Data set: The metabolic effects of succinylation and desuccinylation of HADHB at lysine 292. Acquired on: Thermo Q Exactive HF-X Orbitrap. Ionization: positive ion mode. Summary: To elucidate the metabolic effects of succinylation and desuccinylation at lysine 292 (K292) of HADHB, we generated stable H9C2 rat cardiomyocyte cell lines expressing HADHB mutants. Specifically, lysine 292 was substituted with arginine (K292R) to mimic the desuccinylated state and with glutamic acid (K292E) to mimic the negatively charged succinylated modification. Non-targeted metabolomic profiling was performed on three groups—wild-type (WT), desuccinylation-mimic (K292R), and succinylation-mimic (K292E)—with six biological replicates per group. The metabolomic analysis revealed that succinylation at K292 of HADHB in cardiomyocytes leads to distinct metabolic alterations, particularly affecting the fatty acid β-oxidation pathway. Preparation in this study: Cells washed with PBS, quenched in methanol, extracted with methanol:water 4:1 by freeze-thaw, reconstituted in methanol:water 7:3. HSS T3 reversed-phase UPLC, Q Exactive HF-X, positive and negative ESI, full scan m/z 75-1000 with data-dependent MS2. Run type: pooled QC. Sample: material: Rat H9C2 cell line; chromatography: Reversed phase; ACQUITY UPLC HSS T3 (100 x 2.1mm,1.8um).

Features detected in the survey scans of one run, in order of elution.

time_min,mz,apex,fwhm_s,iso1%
3.58,403.9704,1.1e6,5,-
3.58,505.2931,1.1e6,7,-
3.58,439.8396,9.3e5,4,-
3.58,202.0897,8.5e5,3,-
3.60,669.7639,6.9e6,5,-
3.60,669.9683,6.6e6,5,-
3.60,670.3708,2.8e6,5,-
3.60,403.7190,1.8e6,4,-
3.60,155.1182,1.4e6,6,-
3.61,670.1716,3.3e6,7,-
3.61,506.2157,7.8e5,9,-
3.61,281.1955,7.1e5,5,-
3.62,272.1319,6.4e6,11,16
3.62,608.3874,2.9e6,6,35
3.62,624.7050,1.3e6,4,-
3.62,257.1028,1.1e6,4,-
3.62,399.2282,1.0e6,4,-
3.63,123.0806,5.4e6,10,-
3.63,709.0444,2.0e6,6,129
3.63,672.7706,1.7e6,5,-
3.63,398.9771,9.4e5,3,-
3.63,153.9931,7.6e5,68,-
3.63,211.1441,7.4e5,4,-
3.63,416.2863,7.0e5,3,-
3.64,654.8897,2.8e6,4,-
3.64,255.1206,2.2e6,7,-
3.64,672.5717,1.7e6,4,-
3.64,672.3675,1.6e6,6,-
3.64,624.9052,1.5e6,5,-
3.64,186.1366,1.4e6,6,-
3.64,521.2954,1.2e6,4,-
3.64,495.2818,1.0e6,5,-
3.64,734.3894,9.4e5,4,-
3.66,155.1068,2.1e6,32,-
3.66,187.0455,1.9e6,101,-
3.66,319.1326,1.7e6,6,-
3.66,427.8987,1.6e6,5,111
3.66,398.7268,1.4e6,4,-
3.66,238.1078,9.8e5,5,-
3.66,625.2989,9.7e5,5,-
3.66,303.1759,8.2e5,9,-
3.66,173.1171,7.6e5,14,-
3.67,436.1744,4.6e6,5,21
3.67,588.1496,1.5e6,5,-
3.67,588.3182,1.4e6,8,-
3.67,137.0598,9.4e5,42,-
3.67,672.9741,9.3e5,6,-
3.67,209.1161,8.9e5,32,-
3.67,481.1762,8.6e5,12,-
3.67,552.5090,7.9e5,16,-
3.67,145.1222,7.6e5,6,-
3.68,538.3071,1.4e6,5,-
3.68,375.2134,1.1e6,4,-
3.68,163.0863,9.0e5,4,-
3.70,809.4269,5.4e6,6,-
3.70,809.6235,4.8e6,5,-
3.70,127.1118,1.9e6,12,-
3.70,523.3013,1.3e6,5,93
3.70,562.3281,1.2e6,3,-
3.70,652.4121,1.1e6,5,-
3.70,599.8298,1.1e6,4,-
3.71,172.1333,6.6e6,15,-
3.71,809.2288,6.1e6,5,-
3.71,809.0308,2.1e6,5,-
3.71,552.2860,1.1e6,15,-
3.72,530.2836,4.7e6,5,77
3.72,809.8238,2.9e6,5,-
3.72,503.1961,2.8e6,5,-
3.72,252.1010,2.5e6,5,23
3.72,345.1181,1.4e6,5,-
3.73,621.6970,1.5e6,17,-
3.73,590.4851,1.4e6,5,84
3.73,153.0547,1.2e6,8,-
3.73,894.3726,1.1e6,5,-
3.73,681.4875,9.9e5,5,-
3.73,257.1312,9.8e5,5,-
3.73,612.1818,8.7e5,5,-
3.73,600.5695,8.5e5,6,-
3.73,342.2486,7.1e5,3,-
3.75,600.3264,2.0e6,6,39
3.75,812.4245,1.6e6,6,-
3.75,447.6880,1.5e6,6,-
3.75,182.1908,9.9e5,9,-
3.76,812.2285,2.1e6,6,-
3.76,629.3491,1.9e6,5,-
3.76,812.0286,1.7e6,6,-
3.76,805.1769,1.6e6,5,-
3.76,478.1842,1.6e6,8,-
3.76,590.3164,1.4e6,9,87
3.76,778.6964,1.2e6,5,-
3.76,812.6280,1.2e6,5,-
3.76,676.9553,1.1e6,4,-
3.76,271.1155,1.0e6,5,-
3.76,81.0535,7.9e5,36,-
3.76,99.5126,7.7e5,17,-
3.76,708.3747,7.4e5,5,-
3.77,203.1391,2.8e6,6,-
3.77,604.3060,2.0e6,6,53
3.77,804.9330,1.9e6,4,68
3.77,604.5592,1.9e6,5,-
3.77,604.0597,1.3e6,6,-
3.77,594.3218,9.7e5,9,-
3.77,618.2012,7.4e5,9,-
3.78,440.1472,1.6e6,8,-
3.78,230.0851,9.3e5,8,-
3.80,636.6054,2.1e6,5,-
3.80,515.1722,1.9e6,7,-
3.80,636.3541,1.5e6,4,78
3.80,629.8496,1.4e6,5,-
3.81,737.0794,2.7e6,6,119
3.82,196.0171,1.4e6,178,-
3.82,630.3404,1.1e6,4,-
3.82,618.0783,1.1e6,5,-
3.82,369.1871,1.0e6,4,-
3.82,593.1572,7.4e5,10,-
3.83,259.2025,2.0e6,7,-
3.83,169.0857,1.7e6,14,-
3.83,352.1316,1.1e6,16,-
3.83,486.2373,9.4e5,5,-
3.85,575.2872,3.8e6,5,31
3.85,109.0653,2.9e6,10,-
3.85,597.2647,2.0e6,6,-
3.85,690.6210,2.0e6,5,88
3.86,290.1428,3.8e6,5,-
3.86,835.7842,1.6e6,5,131
3.86,221.1152,1.2e6,8,-
3.86,534.9540,8.8e5,6,75
3.86,502.1311,8.1e5,11,-
3.87,183.1016,2.1e6,10,-
3.87,339.0951,1.8e6,5,-
3.87,386.2739,9.5e5,4,-
3.88,165.0912,2.2e6,8,-
3.88,93.0704,1.0e6,98,-
3.88,468.0913,8.5e5,4,-
3.90,111.0806,6.0e6,11,9
3.90,153.0912,3.0e6,14,-
3.90,193.0839,1.4e6,7,-
3.90,881.7170,1.1e6,5,-
3.90,410.1369,9.8e5,11,-
3.90,348.0700,7.1e5,15,-
3.90,256.2640,7.0e5,34,-
3.91,171.1017,2.3e6,11,-
3.91,188.1280,2.0e6,11,-
3.91,683.3627,8.8e5,9,-
3.92,273.1671,3.4e6,8,-
3.92,251.1862,2.5e6,8,-
3.92,125.0961,2.3e6,28,-
3.92,128.1073,2.2e6,7,-
3.92,271.1514,1.2e6,9,-
3.93,80.0500,9.9e6,9,-
3.93,326.1054,1.5e6,16,-
3.93,490.8498,1.0e6,11,-
3.93,572.3215,8.7e5,6,118
3.93,121.0284,8.3e5,16,-
3.95,174.0587,2.1e6,6,-
3.95,263.1211,1.4e6,6,-
3.95,77.2830,9.8e5,4,-
3.95,647.3337,8.8e5,12,-
3.96,331.1093,5.6e6,6,16
3.96,434.1958,2.2e6,7,-
3.96,128.0530,1.9e6,6,-
3.96,873.9438,1.8e6,5,92
3.96,532.1433,1.7e6,6,-
3.96,77.2800,1.5e6,7,-
3.96,669.3341,1.4e6,6,66
3.96,396.1459,1.3e6,5,-
3.96,472.1739,9.3e5,6,-
3.97,131.0857,2.5e6,6,-
3.97,172.0424,1.1e6,6,-
3.97,360.2024,8.0e5,4,-
3.98,229.1426,1.2e6,13,-
3.98,85.0653,9.0e5,28,-
4.00,187.0841,9.4e5,3,-
4.00,246.0212,8.9e5,8,-
4.00,202.1437,8.0e5,17,-
4.00,144.0806,7.6e5,19,-
4.01,788.8128,9.2e5,9,-
4.02,315.1081,7.4e6,5,16
4.02,630.3589,2.8e6,6,86
4.02,246.1703,1.4e6,10,-
4.02,271.1155,1.1e6,6,-
4.02,149.0962,9.4e5,67,-
4.02,266.1599,7.3e5,4,-
4.02,703.5721,7.3e5,12,-
4.03,217.1066,6.1e6,7,11
4.03,239.0896,4.7e6,6,-
4.03,211.1333,2.6e6,9,-
4.03,732.3871,2.2e6,10,-
4.03,234.1338,1.9e6,7,-
4.03,251.1261,1.7e6,10,-
4.03,733.1852,1.7e6,5,-
4.03,690.4656,1.0e6,6,-
4.03,114.0736,9.6e5,8,-
4.03,690.7091,8.9e5,3,-
4.03,147.0308,8.6e5,97,-
4.05,299.1491,3.8e6,8,-
4.05,732.5913,3.3e6,7,-
4.05,135.0807,2.9e6,7,-
4.05,732.9840,2.8e6,6,-
4.05,321.1306,2.1e6,7,-
